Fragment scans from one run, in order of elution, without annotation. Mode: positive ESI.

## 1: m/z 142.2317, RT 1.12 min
112.0530, 100
114.2083, 91
114.9267, 15
123.0502, 53

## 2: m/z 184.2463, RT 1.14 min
124.0690, 11
128.0984, 32
142.0666, 100
143.1017, 8
159.9315, 4
166.0455, 4

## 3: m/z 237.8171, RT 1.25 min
118.0890, 11
131.0523, 11
158.8655, 4
165.0399, 86
165.9949, 10
173.0495, 44
174.0611, 4
177.0737, 35
178.0316, 9
192.1140, 8
195.0273, 100
195.8881, 9
202.0312, 12
203.0905, 4
206.0407, 52
207.0865, 81
208.0755, 14
217.9989, 8
218.1808, 4
219.0544, 84
220.0571, 12
221.0626, 9

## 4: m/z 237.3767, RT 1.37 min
118.0524, 12
131.0542, 9
165.0479, 68
166.0311, 5
173.0724, 41
177.0338, 34
178.0428, 15
190.9672, 3
192.0923, 8
195.0361, 100
195.9862, 5
202.0696, 3
206.0739, 44
207.0478, 57
213.8249, 3
218.0532, 4
219.0287, 33
219.1783, 6
220.0411, 7

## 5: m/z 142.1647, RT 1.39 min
114.0207, 17
114.2112, 65
123.0479, 100
124.0527, 20

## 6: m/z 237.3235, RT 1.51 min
118.1217, 39
131.0168, 8
149.0218, 24
165.0205, 75
168.1471, 6
173.0916, 100
173.9550, 9
176.0530, 11
177.0400, 60
178.0420, 11
192.0954, 19
195.0243, 81
195.9152, 18
202.1051, 9
206.0739, 97
207.0272, 53
208.1022, 18
210.0845, 6
218.0469, 48
219.0414, 85
220.0558, 7
221.8966, 7

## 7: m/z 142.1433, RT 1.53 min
114.0515, 24
123.0844, 100
125.0842, 36

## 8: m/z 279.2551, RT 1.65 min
136.9388, 21
149.0843, 21
156.8968, 16
165.1779, 27
179.8998, 16
181.9904, 29
185.1497, 28
188.9908, 17
206.1155, 19
214.9222, 17
218.9971, 100
219.9509, 56
234.8483, 30
235.7403, 34
236.7616, 16
238.8954, 38
245.1564, 24
260.0553, 64
261.1742, 18
262.0048, 28
263.1037, 41
263.9424, 30

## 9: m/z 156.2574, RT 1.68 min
114.9281, 31
124.1131, 100
128.9234, 7
137.1132, 95
137.8865, 11
138.9565, 27

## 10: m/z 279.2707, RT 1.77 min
129.1073, 9
163.0531, 16
163.9906, 13
180.0259, 30
187.0523, 11
197.9593, 11
201.0113, 28
216.9735, 16
218.9864, 100
219.9355, 33
230.8428, 9
232.9521, 15
234.9450, 31
235.8755, 9
236.0836, 9
236.8562, 18
249.3039, 10
255.7099, 13
260.1726, 35
261.0186, 36
261.9819, 36
263.1984, 18

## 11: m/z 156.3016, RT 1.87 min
124.1268, 60
125.0224, 58
128.1234, 100
139.1129, 19

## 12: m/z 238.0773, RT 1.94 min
107.9230, 3
118.1049, 19
119.0138, 6
172.9279, 4
177.1754, 12
191.0334, 12
192.0501, 6
194.9589, 12
196.0530, 4
201.1156, 7
201.9907, 4
206.0519, 100
206.9082, 7
207.1458, 8
218.1468, 3
219.0937, 12
220.1230, 5
221.1186, 17
236.0554, 4

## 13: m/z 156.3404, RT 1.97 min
115.9571, 14
124.0887, 100
125.0803, 15
126.9901, 32
128.0531, 32
128.9592, 22
137.1331, 24

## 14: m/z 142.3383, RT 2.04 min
110.2095, 75
123.0521, 15
125.1027, 100

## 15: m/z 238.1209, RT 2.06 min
104.1409, 5
117.9965, 12
147.9900, 4
149.8342, 5
159.2092, 10
161.1776, 4
173.1779, 4
175.0255, 10
180.9830, 5
190.9927, 5
191.9576, 8
195.0168, 4
195.8960, 6
206.1062, 100
207.0640, 8
208.9942, 15
213.7998, 6
218.2627, 4
219.0482, 19
220.0625, 4
220.8093, 9
231.8344, 4

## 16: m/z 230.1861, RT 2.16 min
128.0271, 6
152.0857, 3
156.1265, 6
170.1205, 100
171.1312, 9
198.0478, 10
212.0488, 13

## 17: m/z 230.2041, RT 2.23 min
128.1339, 15
129.0787, 4
156.0685, 14
170.1155, 100
171.1266, 8
181.0483, 5
185.0330, 3
198.0796, 15
212.0374, 14

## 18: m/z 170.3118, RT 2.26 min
123.8345, 35
128.1363, 36
130.9827, 42
138.9588, 6
140.9395, 100
151.1149, 27

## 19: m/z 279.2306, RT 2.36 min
144.9906, 17
175.1157, 16
177.1159, 19
179.1464, 26
179.9946, 16
191.0117, 16
201.1127, 35
202.8967, 15
205.9019, 28
215.0281, 23
219.0170, 100
219.9021, 21
231.0843, 16
244.2066, 25
249.9283, 23
252.1160, 20
255.1516, 16
260.2527, 32
261.0123, 29
261.9598, 18
263.2127, 43
265.9593, 18

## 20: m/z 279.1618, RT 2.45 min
134.9905, 9
145.1469, 24
147.9905, 22
148.9864, 13
153.0473, 17
175.9281, 16
176.9700, 10
179.9781, 68
200.9536, 18
206.9578, 20
219.0676, 100
219.9906, 27
234.9889, 18
245.2191, 14
251.8431, 16
257.2112, 30
259.8202, 43
260.9482, 15
261.0945, 9
262.1186, 16
263.1170, 30
266.8030, 11

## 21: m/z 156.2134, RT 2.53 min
113.9848, 16
124.1240, 100
128.0852, 19

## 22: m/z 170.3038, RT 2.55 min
105.1369, 23
128.0479, 72
128.8640, 9
130.9884, 9
138.9980, 18
140.9457, 100

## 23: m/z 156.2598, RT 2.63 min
101.1135, 19
124.0580, 100
128.0531, 60
137.1220, 24
137.9903, 38
139.0534, 50
142.1618, 94

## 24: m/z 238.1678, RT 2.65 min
118.0411, 37
133.0219, 3
155.0215, 4
191.8698, 6
192.9281, 5
195.1478, 7
196.8670, 3
202.1242, 6
206.0440, 100
207.0155, 12
208.8685, 5
210.0217, 6
213.9279, 3
218.1612, 4
218.9435, 14
219.9197, 4
221.1631, 10

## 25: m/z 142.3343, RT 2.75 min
112.9583, 5
113.9591, 46
124.1016, 52
124.8965, 43
125.9903, 100

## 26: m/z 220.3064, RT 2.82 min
100.0808, 4
114.9540, 7
122.1158, 5
126.9281, 5
146.9907, 17
147.9591, 4
157.0218, 5
159.0462, 8
160.0570, 17
161.0579, 43
162.1373, 13
176.9342, 6
178.0534, 10
187.0200, 3
192.0219, 6
198.0533, 13
201.0419, 52
202.1168, 100
203.0054, 33
204.0199, 4

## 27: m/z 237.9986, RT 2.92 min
114.9595, 4
118.0528, 17
121.1469, 7
123.0219, 4
162.1154, 3
162.9904, 3
177.1759, 8
189.8653, 6
190.9151, 4
192.0392, 5
192.9796, 6
195.0503, 7
195.9602, 11
206.0668, 100
207.0865, 5
208.9905, 8
213.7893, 6
218.0656, 5
219.1925, 12
220.0781, 12
221.1401, 3
228.2094, 5

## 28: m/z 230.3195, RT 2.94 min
128.0144, 16
156.1191, 7
170.1038, 100
171.1110, 10
184.0883, 3
198.0186, 14
212.0480, 10

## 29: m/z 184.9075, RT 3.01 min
124.0754, 10
125.1268, 3
128.0674, 47
129.0603, 4
142.0821, 100
143.0954, 8
160.0067, 3
165.0778, 3
166.0590, 7

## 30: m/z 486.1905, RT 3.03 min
300.9990, 48
303.0424, 28
319.8460, 13
320.9583, 31
322.1243, 15
323.0962, 19
326.3499, 13
334.0421, 62
348.2316, 27
356.0538, 17
377.9525, 31
409.8871, 49
410.8673, 16
421.9749, 15
438.0200, 20
439.0436, 17
455.0229, 17
464.8661, 15
467.9640, 100
468.1679, 25
468.4085, 21
468.9566, 16

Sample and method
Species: Fungi
Instrument: amaZon X
Preparation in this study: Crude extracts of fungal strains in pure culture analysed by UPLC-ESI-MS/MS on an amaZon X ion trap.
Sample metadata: setting: root endosphere isolate; material: crude extract of pure fungal culture; method: UPLC-ESI-MS/MS, amaZon X
Title: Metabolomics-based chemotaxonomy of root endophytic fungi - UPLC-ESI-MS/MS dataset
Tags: Endophytes, Fungi
